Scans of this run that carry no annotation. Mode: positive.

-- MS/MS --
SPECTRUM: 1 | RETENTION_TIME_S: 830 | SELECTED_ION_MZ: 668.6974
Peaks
558.2687;100 557.2340;85 631.3934;69 311.1734;64 597.3032;58 283.0764;48 648.5804;44 524.3970;37
309.0218;36 537.1778;36 549.1784;35 607.3031;35 500.1468;33 526.2405;32 622.4285;29 271.0216;28
609.4589;26 253.8342;26 240.9913;24 236.8974;24 412.3655;24 513.2437;23

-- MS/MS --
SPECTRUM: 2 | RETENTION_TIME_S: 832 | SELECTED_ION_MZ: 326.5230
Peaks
186.1578;100 187.1891;23 184.1306;19

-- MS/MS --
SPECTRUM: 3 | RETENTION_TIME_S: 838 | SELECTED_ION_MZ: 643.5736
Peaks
531.2616;100 463.1133;90 641.4578;60 532.2252;35 559.1532;34 519.2076;23 573.1840;15 625.3966;14
380.9418;10 458.9353;9 437.0448;9 571.3159;9 397.1209;8 494.3345;8 396.8967;8 640.9280;7
436.0530;7 459.1010;7 308.7101;7 358.9335;7 605.5879;7 607.3669;7

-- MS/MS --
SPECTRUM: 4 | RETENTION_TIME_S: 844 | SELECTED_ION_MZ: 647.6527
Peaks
513.1661;100 419.0119;58 514.2067;35 419.9298;20 645.3311;15 643.4799;13 463.2128;11 563.2744;10
262.9719;9 378.9940;7 603.3094;7 630.3293;6 476.2048;6 284.9287;6 269.1283;6 285.9593;6
295.9603;6 464.0730;5 560.2505;5 520.1424;5 642.3316;5 390.9670;5

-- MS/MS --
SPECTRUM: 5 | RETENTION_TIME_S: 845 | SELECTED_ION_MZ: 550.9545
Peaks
298.2303;100 299.1480;22 299.3319;21 532.4490;19 422.1635;15 273.9905;11 300.3343;9 425.1525;9
463.1782;8 433.0533;8 263.0632;8 414.9903;8 464.9288;7 503.2443;7 278.2405;7 429.0844;6
531.3032;6 260.0217;6 473.0527;6 532.2096;5 453.3966;5 198.8965;5

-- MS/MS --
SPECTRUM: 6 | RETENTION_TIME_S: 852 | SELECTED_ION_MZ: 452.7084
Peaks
312.2382;100 313.2335;26 310.2044;17 172.1101;4 434.9913;3 314.3135;3 185.0471;3 184.1586;3
406.8334;2 238.9657;2 338.8660;2

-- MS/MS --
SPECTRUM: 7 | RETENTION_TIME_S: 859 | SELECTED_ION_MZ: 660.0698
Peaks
321.0624;100 322.1075;16 377.0915;15 489.0971;6 323.0154;6 642.4573;5 378.0758;5 458.9597;4
402.1159;4 657.3377;3 510.0545;3 283.1080;3 583.3030;3 615.4196;3 378.2964;3 559.3007;3
372.9309;3 501.0928;2 466.8347;2 266.9923;2 548.3345;2 658.2832;2

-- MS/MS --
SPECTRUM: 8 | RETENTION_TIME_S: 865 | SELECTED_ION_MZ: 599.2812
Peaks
475.1389;100 476.1085;71 517.0327;64 518.1183;63 518.3857;31 517.7309;30 415.0553;30 581.2932;28
538.2711;20 516.4749;19 517.4475;18 476.8701;17 516.7762;17 420.0795;17 579.2736;16 519.1680;13
364.8343;13 371.1762;12 507.3342;12 487.1084;12 537.4282;11 581.7139;11

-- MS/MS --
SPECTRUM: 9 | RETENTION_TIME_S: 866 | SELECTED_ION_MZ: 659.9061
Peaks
321.0807;100 373.0345;24 378.0523;23 657.2870;21 489.1816;19 459.0465;19 322.0072;18 589.3547;14
377.0609;14 621.4558;13 587.4912;12 317.0496;11 445.7167;10 338.1154;9 623.4328;9 429.0844;9
590.4213;9 501.2470;8 379.2405;7 525.1823;7 527.2576;7 442.9608;7

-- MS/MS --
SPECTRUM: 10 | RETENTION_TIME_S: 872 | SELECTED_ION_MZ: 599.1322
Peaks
284.0529;100 529.1354;99 514.9287;98 529.8657;86 308.9594;80 597.1486;79 399.0528;75 552.2720;73
519.0530;71 478.1156;67 479.0217;66 564.2408;64 327.0543;62 302.9597;61 510.5215;60 357.3346;57
568.3966;56 550.2403;53 319.1472;53 531.4108;53 318.0841;48 586.3029;45

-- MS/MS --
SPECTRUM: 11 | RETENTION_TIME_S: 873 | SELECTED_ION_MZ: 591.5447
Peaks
589.4250;100 459.2915;61 377.2108;44 297.0529;39 256.9282;39 538.5221;35 419.3969;34 544.2435;33
574.3370;28 447.0843;24 433.2600;24 320.0531;24 436.1467;23 515.2410;21 251.1154;20 283.9590;20
310.1777;19 572.4066;18 291.9591;18 405.1777;17 511.1117;17 457.0215;15

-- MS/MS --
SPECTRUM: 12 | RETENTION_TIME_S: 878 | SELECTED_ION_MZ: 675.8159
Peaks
541.2496;100 388.9427;94 418.9703;94 657.4003;45 390.0269;37 542.3364;25 658.3992;24 645.3933;15
335.0346;12 647.3967;11 217.0218;10 659.3146;10 284.9661;9 352.9908;9 509.4286;9 421.0531;9
459.0529;7 591.1784;7 502.2408;7 282.7215;7 420.0241;6 593.3566;6

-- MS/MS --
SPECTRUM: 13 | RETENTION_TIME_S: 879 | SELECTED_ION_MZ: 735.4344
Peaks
519.2972;100 654.3011;95 653.3438;89 501.2110;75 385.1125;42 520.2679;39 502.1571;39 386.1743;23
503.1336;22 652.7196;17 518.2941;16 733.9283;15 515.2762;11 636.3606;10 385.9680;9 534.1384;8
655.2732;8 635.1476;8 733.4283;7 504.0833;7 715.4304;7 675.5425;6

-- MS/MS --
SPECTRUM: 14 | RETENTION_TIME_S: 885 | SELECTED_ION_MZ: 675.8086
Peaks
541.1816;100 389.0308;70 419.0067;55 489.2081;54 361.0861;51 655.4412;40 377.1982;38 391.0714;35
339.0529;28 585.3291;27 561.1898;26 515.1893;26 283.1874;23 542.1942;22 328.8967;21 263.0218;21
334.9418;21 642.2717;20 628.9166;19 379.0845;19 599.4279;19 606.7407;19

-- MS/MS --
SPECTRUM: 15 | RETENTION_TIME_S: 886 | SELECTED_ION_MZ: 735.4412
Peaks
654.2695;100 502.2774;56 501.2267;55 519.1323;32 653.7143;32 533.3031;31 733.4407;26 651.4041;24
385.1461;23 520.1559;21 655.3486;21 507.2403;21 653.3391;21 654.4357;20 297.1155;18 378.4601;18
587.3970;17 506.2408;17 670.3704;16 387.3975;16 534.1152;16 386.1301;16

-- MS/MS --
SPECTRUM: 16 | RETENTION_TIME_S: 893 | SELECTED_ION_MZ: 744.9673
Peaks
663.3770;100 675.3859;63 664.3851;56 676.4044;18 665.3604;12 607.2997;7 608.3341;6 677.3055;3
740.8353;3

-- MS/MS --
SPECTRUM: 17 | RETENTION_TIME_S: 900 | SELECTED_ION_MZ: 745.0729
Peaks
663.3961;100 664.3416;44 607.3335;12 664.4815;6 665.4263;6 608.2817;6 663.7987;2

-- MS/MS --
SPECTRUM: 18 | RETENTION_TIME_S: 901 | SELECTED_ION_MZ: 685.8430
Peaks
537.2722;100 603.1915;78 598.2406;57 615.2992;52 519.2094;51 615.4927;50 638.1782;50 597.3164;48
427.1785;47 683.2833;42 571.3429;39 683.4959;36 681.5247;34 667.6478;27 680.3667;26 682.4907;24
515.5225;21 616.4072;19 595.1465;19 580.2725;19 681.7886;14 681.3069;13

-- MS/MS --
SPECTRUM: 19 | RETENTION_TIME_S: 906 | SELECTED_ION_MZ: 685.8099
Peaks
615.4935;100 616.4778;63 556.9996;20 557.1496;16 683.1693;16 666.5397;15 585.2659;14 683.3976;13
597.1554;13 639.4030;13 572.2113;12 683.6557;11 597.3043;11 358.9277;11 587.2094;10 419.1520;10
330.9908;9 209.9591;9 627.3029;9 551.0219;8 420.0526;7 298.1158;7

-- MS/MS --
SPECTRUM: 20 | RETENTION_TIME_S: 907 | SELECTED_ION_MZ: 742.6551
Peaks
663.3932;100 607.3018;33 664.3487;32 608.2891;12 662.8412;4 552.3938;4 551.2291;3 606.9279;3

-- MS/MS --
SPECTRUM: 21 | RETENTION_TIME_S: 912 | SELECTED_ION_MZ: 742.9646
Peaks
663.4119;100 664.3928;42 607.3112;17 608.3185;11 551.2684;4 664.0138;3 675.3505;2

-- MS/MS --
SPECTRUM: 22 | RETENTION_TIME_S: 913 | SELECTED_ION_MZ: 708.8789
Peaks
663.3745;100 607.3145;36 664.3689;35 608.3291;22 641.4361;10 639.4649;5 663.8900;3 551.1798;2
552.2017;2

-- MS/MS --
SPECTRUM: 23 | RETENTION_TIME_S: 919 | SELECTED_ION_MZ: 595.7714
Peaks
424.1155;100 575.3326;87 312.1781;83 469.1156;77 395.2107;69 512.3343;63 376.0230;62 593.2999;61
510.0897;60 337.2093;58 183.8377;55 547.2092;46 313.1268;45 331.0692;45 527.3341;44 418.2099;43
422.2714;38 318.9904;38 286.9593;36 578.3029;35 338.9591;28 577.5530;27

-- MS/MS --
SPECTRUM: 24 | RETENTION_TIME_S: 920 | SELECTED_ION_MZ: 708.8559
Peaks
663.4064;100 607.3337;36 664.3829;35 608.2748;13 641.4225;12 639.4214;7 551.1704;4 640.3764;4
691.3671;3

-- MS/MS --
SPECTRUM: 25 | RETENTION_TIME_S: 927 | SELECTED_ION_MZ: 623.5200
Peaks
621.4037;100 547.1959;82 519.3843;65 367.0712;45 257.0844;38 276.9589;26 390.9241;20 553.3033;20
539.0548;16 605.0657;16 555.3345;15 604.2354;15 604.6800;15 556.3972;15 270.8738;14 577.2098;14
564.3032;14 227.0529;14 331.0544;14 543.4285;11 531.3656;11 241.1152;11

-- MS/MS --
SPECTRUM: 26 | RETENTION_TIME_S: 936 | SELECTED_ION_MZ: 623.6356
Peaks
621.4772;100 604.2906;20 287.0775;17 395.1889;14 374.9783;12 545.1002;12 307.0221;11 426.2407;10
367.1037;9 314.8658;8 541.4604;8 500.1548;8 576.1475;7 451.0849;7 603.2513;7 414.1280;7
604.0236;7 553.0547;7 605.1837;6 447.2408;6 480.3343;6 341.3312;6

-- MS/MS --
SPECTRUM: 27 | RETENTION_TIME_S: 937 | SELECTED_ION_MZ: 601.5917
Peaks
533.2753;100 349.0108;98 415.0861;60 531.1921;46 370.8761;43 520.4440;37 582.2102;32 301.1388;31
283.0433;29 583.3790;28 313.0849;26 543.2632;24 534.3342;24 541.8353;20 320.0862;19 507.4603;19
541.1783;17 263.1469;17 371.9592;15 375.0219;14 397.0218;13 501.2091;13

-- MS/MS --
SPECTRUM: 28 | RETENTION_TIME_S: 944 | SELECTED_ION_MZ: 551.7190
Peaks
298.1179;100 393.0843;81 488.8353;71 505.0528;69 299.2046;63 234.8968;60 465.0166;58 507.1579;51
503.0848;29 392.2715;28 432.9626;26 467.9904;23 468.9594;20 493.2389;18 506.0829;18 484.2079;17
463.1162;16 296.1139;15 381.0214;15 395.9261;14 175.8653;14 340.1024;13

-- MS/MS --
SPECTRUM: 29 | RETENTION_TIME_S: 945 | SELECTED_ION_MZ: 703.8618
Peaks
621.2615;100 569.2360;95 388.9110;65 701.3269;63 684.8350;62 419.0753;46 338.8967;45 463.1155;43
534.2721;43 475.1246;40 685.4915;38 576.3044;38 643.5161;37 684.3347;37 503.2096;33 242.1787;31
599.2413;31 267.9595;30 428.9906;27 686.4946;26 265.7417;26 391.1375;24

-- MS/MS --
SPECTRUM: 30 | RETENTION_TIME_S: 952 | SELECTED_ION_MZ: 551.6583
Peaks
298.2726;100 461.2098;51 509.2720;29 470.2736;21 355.0532;17 507.4278;14 504.0849;10 424.9907;9
467.8972;8 473.3336;7 368.7300;7 464.9595;6 464.0209;6 285.2396;5 379.9586;5 283.3026;5
406.9854;4 311.9542;4 549.2044;3 470.0542;3 418.8603;3

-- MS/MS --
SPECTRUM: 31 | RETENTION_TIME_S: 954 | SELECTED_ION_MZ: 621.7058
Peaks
619.4128;100 603.2671;44 279.0604;19 551.2342;15 421.1154;14 601.4401;12 539.1192;11 489.2409;11
314.8969;11 374.8659;9 438.0609;9 538.3052;9 558.2377;9 238.9592;8 548.0845;7 283.0842;7
620.0236;7 351.1478;6 584.6465;6 602.9374;6 416.3023;6 254.9278;6

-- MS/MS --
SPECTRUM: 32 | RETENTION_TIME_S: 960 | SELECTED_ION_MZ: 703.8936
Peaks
569.2763;100 418.9654;55 570.3993;32 684.4905;14 420.0765;13 435.0248;10 573.4724;8 284.9338;8
262.9977;7 531.1954;6 685.3852;5 621.3031;5 529.1807;5 622.2952;5 421.1146;4 701.2110;4
504.0531;4 437.9002;3 437.5216;3 525.3652;3 684.0542;3 387.0851;3

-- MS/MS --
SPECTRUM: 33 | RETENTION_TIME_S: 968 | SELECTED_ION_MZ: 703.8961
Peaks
418.9707;100 569.2096;72 621.4005;38 701.3612;33 686.4373;25 625.4284;22 531.3983;21 503.0219;20
619.0844;20 420.0634;19 561.3030;17 281.2095;17 318.9283;17 547.0531;15 569.3962;15 263.1014;14
570.1334;14 685.3666;14 622.4903;13 265.0524;12 338.9600;12 500.1782;11

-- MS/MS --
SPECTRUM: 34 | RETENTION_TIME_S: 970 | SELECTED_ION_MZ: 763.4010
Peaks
682.2734;100 682.4666;67 683.4035;59 681.2694;21 682.9585;16 681.7605;15 720.0847;13 413.1260;9
548.2443;9 743.3973;8 761.6696;8 574.1790;8 563.4594;7 680.1223;7 467.0833;7 605.4827;7
665.3348;6 435.2723;5 650.5842;5 760.6778;4 637.2267;4 719.5226;4

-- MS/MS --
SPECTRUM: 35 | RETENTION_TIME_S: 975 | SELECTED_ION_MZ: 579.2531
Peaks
373.0218;100 322.0219;82 495.8031;64 258.8798;64 560.1930;63 313.1779;61 243.0218;58 533.8650;49
384.0844;44 456.0532;42 496.9901;41 177.0842;40 330.9330;35 500.3325;22 561.2715;21 283.1450;18
337.1775;13 420.9533;10 469.1440;8 535.1354;5 184.9172;4

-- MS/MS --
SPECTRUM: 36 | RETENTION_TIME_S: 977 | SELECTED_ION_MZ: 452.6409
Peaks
312.2138;100 313.2736;20 310.2443;12 172.0697;5 184.1063;4

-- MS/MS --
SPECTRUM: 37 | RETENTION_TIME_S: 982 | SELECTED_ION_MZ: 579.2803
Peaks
560.2294;100 469.1340;43 532.3031;38 509.0671;35 198.9420;33 435.0220;27 226.8655;18 496.1159;15
474.9901;13 364.9907;13 297.1785;12 323.0210;10 486.2414;9 533.1803;9 459.8648;8 418.9583;7
561.3497;6 577.3018;5 376.9941;5 243.1147;5 324.1458;5 452.1144;4

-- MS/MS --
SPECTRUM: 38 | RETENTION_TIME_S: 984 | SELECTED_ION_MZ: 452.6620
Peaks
312.2384;100 313.2994;19 310.1603;15 172.0671;11 311.1949;9 184.0601;4 368.1781;3 185.2172;3
184.2393;3 306.0845;3 243.9909;3 173.2141;3 422.1471;3 336.0219;2

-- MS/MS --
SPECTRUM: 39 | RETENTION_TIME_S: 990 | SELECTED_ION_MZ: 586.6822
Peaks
530.2194;100 474.1574;74 475.1519;27 531.2299;23 352.9908;3 370.9743;2

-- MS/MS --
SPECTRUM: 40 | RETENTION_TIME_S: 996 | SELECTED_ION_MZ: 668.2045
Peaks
587.3364;100 586.3333;42 588.3651;13 649.2311;9 287.0532;7 478.0532;5 589.3036;5 597.4012;4
419.1154;4 606.4282;4 586.8160;3 587.0145;3 589.0139;3 597.2061;3 495.3040;3 588.5070;3
326.0534;3 435.0239;2 271.0475;2 511.2715;2 374.9710;2

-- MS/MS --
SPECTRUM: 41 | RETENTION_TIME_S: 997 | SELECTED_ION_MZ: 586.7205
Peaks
530.2335;100 474.1478;78 475.1515;24 531.4578;18 531.1987;14 326.9282;14 569.2097;9 502.2362;8
273.9904;7 260.7094;7 567.2411;6 370.9933;6 283.0533;6 297.1159;6 459.3969;5 566.3136;5
327.9288;5 542.5433;4 558.4907;4 541.1162;3 314.1226;3 321.1778;3

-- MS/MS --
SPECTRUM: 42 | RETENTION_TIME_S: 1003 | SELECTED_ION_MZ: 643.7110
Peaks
625.3837;100 361.0917;94 283.1158;81 415.0281;74 598.8502;63 627.3728;55 624.5069;54 541.3684;51
559.1443;48 563.4918;46 559.3281;40 448.2095;31 511.4592;31 515.2747;27 362.0533;27 363.2093;25
339.1732;23 360.0841;22 240.0529;22 641.4044;22 257.9969;20 624.2682;19

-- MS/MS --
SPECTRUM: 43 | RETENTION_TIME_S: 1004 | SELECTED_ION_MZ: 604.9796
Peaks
265.1835;100 521.2764;85 529.2885;64 247.1468;51 545.3367;47 255.0123;44 559.3531;43 275.2093;35
586.4276;33 547.4590;32 565.5127;31 436.9688;31 517.5275;31 272.1779;31 483.3033;29 421.0847;27
517.2622;27 269.0215;24 297.2094;21 520.3654;21 267.1152;20 476.3029;16

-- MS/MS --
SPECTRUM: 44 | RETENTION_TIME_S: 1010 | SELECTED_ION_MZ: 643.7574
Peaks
624.5206;100 339.1375;84 309.1780;70 361.1770;56 606.3971;55 626.3659;45 622.7404;41 281.1156;39
593.3339;38 529.1464;36 326.9589;36 458.8060;33 641.2098;28 533.3024;24 581.2086;22 467.2098;20
560.4257;16 529.3787;14 565.3301;9 625.0845;8 525.3649;7 413.0804;5

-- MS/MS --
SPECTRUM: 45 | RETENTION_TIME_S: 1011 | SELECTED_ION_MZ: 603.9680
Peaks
269.1027;100 265.0564;94 255.1374;67 492.9463;65 520.4071;46 247.0823;41 534.2072;37 601.4625;33
191.1084;26 233.0217;26 536.3342;26 321.1464;25 472.0220;25 545.2435;23 276.9800;21 490.2097;21
358.8732;20 299.0528;18 465.9373;18 235.0596;17 392.1786;16 522.9617;16

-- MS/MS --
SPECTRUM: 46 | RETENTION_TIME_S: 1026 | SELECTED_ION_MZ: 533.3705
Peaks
194.9619;100 515.1117;80 251.0138;73 296.1856;45 451.0320;39 239.9906;37 524.6785;27 339.0652;23
515.3369;23 448.9041;23 516.1744;22 480.1464;21 367.0829;20 369.1472;18 452.0346;18 449.8168;17
252.1192;16 321.1164;15 271.2407;12 294.9281;11 449.5027;10 518.0838;10

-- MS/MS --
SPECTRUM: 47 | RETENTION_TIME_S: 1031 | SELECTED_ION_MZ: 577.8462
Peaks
265.1214;100 559.2456;91 560.3431;81 575.2860;79 247.1873;57 239.1392;34 557.6260;34 503.3792;32
201.0979;23 297.1987;22 266.0497;21 447.0346;20 554.6949;18 312.9931;17 177.1143;16 560.5988;16
478.9909;14 206.9908;13 541.1154;13 404.0222;13 285.2363;13 505.1783;12

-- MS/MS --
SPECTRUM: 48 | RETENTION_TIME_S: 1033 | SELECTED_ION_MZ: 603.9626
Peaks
265.0566;100 577.7095;18 321.3369;17 558.2501;16 319.1469;14 247.0245;14 321.0866;12 415.9907;10
262.1782;10 277.2079;9 579.3967;9 339.1116;9 568.5840;8 583.6115;8 520.4295;8 471.1465;8
500.3657;7 304.1682;7 217.1470;7 219.9904;7 303.0841;6 176.9720;6

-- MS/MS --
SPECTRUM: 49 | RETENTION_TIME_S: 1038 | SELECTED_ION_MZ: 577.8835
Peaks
265.1104;100 559.2542;49 495.0491;33 503.1900;28 247.0092;24 461.2163;24 263.0726;20 554.1469;19
254.9908;18 560.4672;18 531.3036;16 239.1084;15 555.6685;13 339.1467;13 304.8969;13 574.5839;12
177.0845;11 266.1156;10 548.3351;10 561.5533;10 550.1781;10 226.9905;10

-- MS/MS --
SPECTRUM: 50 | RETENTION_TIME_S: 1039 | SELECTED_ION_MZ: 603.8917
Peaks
265.1509;100 245.0222;55 556.9874;44 521.9283;41 541.2716;39 247.1067;36 551.3374;35 444.4603;29
459.1476;27 586.3974;25 583.6821;25 584.2920;24 364.8656;23 580.1885;23 266.0844;21 520.7939;21
585.4409;20 384.1151;19 219.1155;17 519.5215;17 339.0436;16 255.0215;15

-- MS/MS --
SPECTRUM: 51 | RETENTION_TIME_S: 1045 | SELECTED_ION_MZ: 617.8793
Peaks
361.1150;100 468.9593;65 362.1454;54 339.0873;52 614.0220;48 569.9935;41 533.1791;32 258.8655;31
372.0852;30 586.3027;30 536.4278;30 483.2094;30 570.1862;28 232.9283;27 521.3966;27 360.2403;27
600.2101;27 269.1779;26 304.9592;25 474.3036;24 363.8448;23 477.0215;22

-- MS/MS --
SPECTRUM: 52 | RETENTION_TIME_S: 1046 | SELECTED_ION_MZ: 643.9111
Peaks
560.6161;100 361.0842;73 559.1469;48 599.5531;42 624.9949;41 624.6766;40 561.9280;39 502.7725;38
369.1788;36 243.1468;34 559.5829;32 341.1158;32 563.3342;29 529.5222;27 577.7120;25 570.3337;24
561.0698;24 205.0844;23 505.0887;23 601.7718;23 320.8972;22 315.1151;19

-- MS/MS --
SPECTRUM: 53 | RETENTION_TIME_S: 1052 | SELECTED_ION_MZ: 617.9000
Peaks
339.1096;100 598.3347;71 460.1185;53 316.7093;53 516.5536;53 361.1809;41 362.0231;39 535.1173;36
373.1475;32 246.9908;31 585.0220;31 575.8051;25 370.0219;24 534.7405;24 336.9908;23 360.9006;20
322.9588;20 599.3091;19 576.8948;18 537.1960;17 385.8648;15 599.5597;14

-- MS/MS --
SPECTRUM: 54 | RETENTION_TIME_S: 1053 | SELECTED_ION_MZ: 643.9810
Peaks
486.9284;100 630.8020;83 641.6469;74 560.4851;72 562.6525;69 559.9598;62 626.0849;50 529.0223;50
558.7717;43 624.6077;34 505.2091;32 360.0851;31 627.0527;29 361.0829;23 607.1783;21 561.1168;18
433.0229;17 178.9264;15 625.3963;15 604.3953;14 477.0855;14 626.2842;13

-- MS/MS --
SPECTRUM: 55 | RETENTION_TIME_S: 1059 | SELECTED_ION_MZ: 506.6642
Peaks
268.1505;100 423.9625;32 343.0838;27 269.2158;26 212.8594;24 256.3119;19 423.2374;17 382.1376;16
314.6882;15 341.9354;14 339.9360;13 340.8386;12 340.0887;11 341.0543;11 409.0843;10 338.1780;10
240.8033;10 422.9481;9 240.1780;9 408.2094;9 226.0842;9 425.0527;8

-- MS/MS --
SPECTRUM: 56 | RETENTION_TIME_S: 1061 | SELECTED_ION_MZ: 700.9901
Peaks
682.6240;100 683.6592;42 664.7432;21 647.5582;5 646.4784;5 515.9906;5 683.2068;4 282.0702;3
424.1783;3 684.0854;3 665.7435;3 646.7493;3 654.2090;2 635.9592;2

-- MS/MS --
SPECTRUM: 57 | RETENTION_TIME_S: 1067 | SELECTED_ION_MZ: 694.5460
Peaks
410.0017;100 429.9841;94 335.9759;78 309.9606;52 225.9839;24 303.8684;19 237.8809;18 430.9292;17
408.0789;16 409.0017;16 307.9686;15 677.3055;14 646.3633;14 649.2188;12 676.1467;12 674.4283;12
292.8967;11 653.2111;11 549.9597;10 428.0054;10 565.3429;10 606.6166;9

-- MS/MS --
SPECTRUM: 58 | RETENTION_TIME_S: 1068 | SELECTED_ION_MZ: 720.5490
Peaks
335.9512;100 409.9944;97 410.9609;27 578.5707;17 237.9566;14 293.8966;13 353.8893;12 577.3442;12
337.0056;11 333.9771;11 331.9602;10 334.9490;10 673.8154;10 578.3061;10 674.2382;9 674.4111;9
671.9285;9 226.9913;8 332.9026;8 308.9063;8 268.1155;7 286.9282;7

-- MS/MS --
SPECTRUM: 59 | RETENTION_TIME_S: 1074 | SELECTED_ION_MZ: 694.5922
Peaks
410.0191;100 336.0165;73 429.9602;32 333.9253;17 309.9890;17 411.0787;16 289.9990;15 427.7967;15
337.0278;14 402.1794;13 335.0534;12 551.2963;11 648.3652;10 212.0396;9 407.9097;9 329.8657;9
308.0844;8 356.7278;8 252.0165;8 612.0728;7 676.2405;7 647.3723;7

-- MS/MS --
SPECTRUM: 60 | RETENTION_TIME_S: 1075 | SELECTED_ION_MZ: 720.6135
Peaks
409.9650;100 336.0474;52 333.9413;22 672.4913;14 407.9296;13 674.3981;13 577.4715;11 710.2906;9
704.7427;9 701.4260;8 626.0845;7 675.4327;7 332.0563;7 278.9908;7 223.9593;6 579.4904;6
360.3361;6 607.1161;6 337.0280;5 618.2527;5 329.9904;5 411.1467;5

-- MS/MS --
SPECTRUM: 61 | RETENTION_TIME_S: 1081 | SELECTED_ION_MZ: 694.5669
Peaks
409.9868;100 335.9852;75 429.9612;42 309.1310;18 333.9239;17 648.3257;16 305.1467;14 669.0843;14
239.8390;14 237.7670;13 402.8359;13 252.9680;13 649.4225;12 494.8661;12 307.0535;11 411.0139;10
334.9597;10 354.9331;10 270.7109;10 648.0748;10 407.9968;10 336.9843;9

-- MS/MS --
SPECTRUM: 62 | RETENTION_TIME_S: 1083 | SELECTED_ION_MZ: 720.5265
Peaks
410.0168;100 333.8969;40 674.2624;37 335.9289;34 673.2095;29 410.9734;22 577.3866;20 380.0073;20
336.1046;19 636.0214;18 238.0219;18 684.8033;17 671.9595;17 683.7404;16 619.1169;16 577.8977;15
329.9493;14 670.9600;13 253.0638;12 336.9969;12 444.1156;11 407.9962;10

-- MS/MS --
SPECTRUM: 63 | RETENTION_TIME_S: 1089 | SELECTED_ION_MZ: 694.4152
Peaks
410.0063;100 333.9896;50 403.3968;45 335.9944;35 429.8600;25 430.8655;18 673.9591;18 408.0529;16
336.9730;16 388.1183;16 672.5548;15 579.2418;14 581.5905;13 549.9281;13 664.9594;13 653.3656;13
310.9598;13 631.0218;13 662.5532;12 647.8316;12 408.9771;12 309.8996;12

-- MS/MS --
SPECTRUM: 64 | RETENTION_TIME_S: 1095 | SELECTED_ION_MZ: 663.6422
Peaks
607.2997;100 495.1484;52 608.2570;49 551.1420;48 552.3843;25 551.5172;19 332.0481;18 597.9335;18
621.1159;13 617.2117;10 334.0111;10 532.9905;10 647.4053;9 552.1155;6 580.6151;6 226.8651;6
606.6979;6 563.6462;5 335.9597;5 352.4285;5 472.3965;5 581.0466;4

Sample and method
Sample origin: Fungi
MS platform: amaZon X
Preparation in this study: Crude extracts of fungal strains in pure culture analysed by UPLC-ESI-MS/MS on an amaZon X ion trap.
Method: UPLC-ESI-MS/MS, amaZon X
Material: crude extract of pure fungal culture
Setting: root endosphere isolate
Study: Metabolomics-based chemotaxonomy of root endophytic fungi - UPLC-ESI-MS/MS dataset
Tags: Endophytes, Fungi
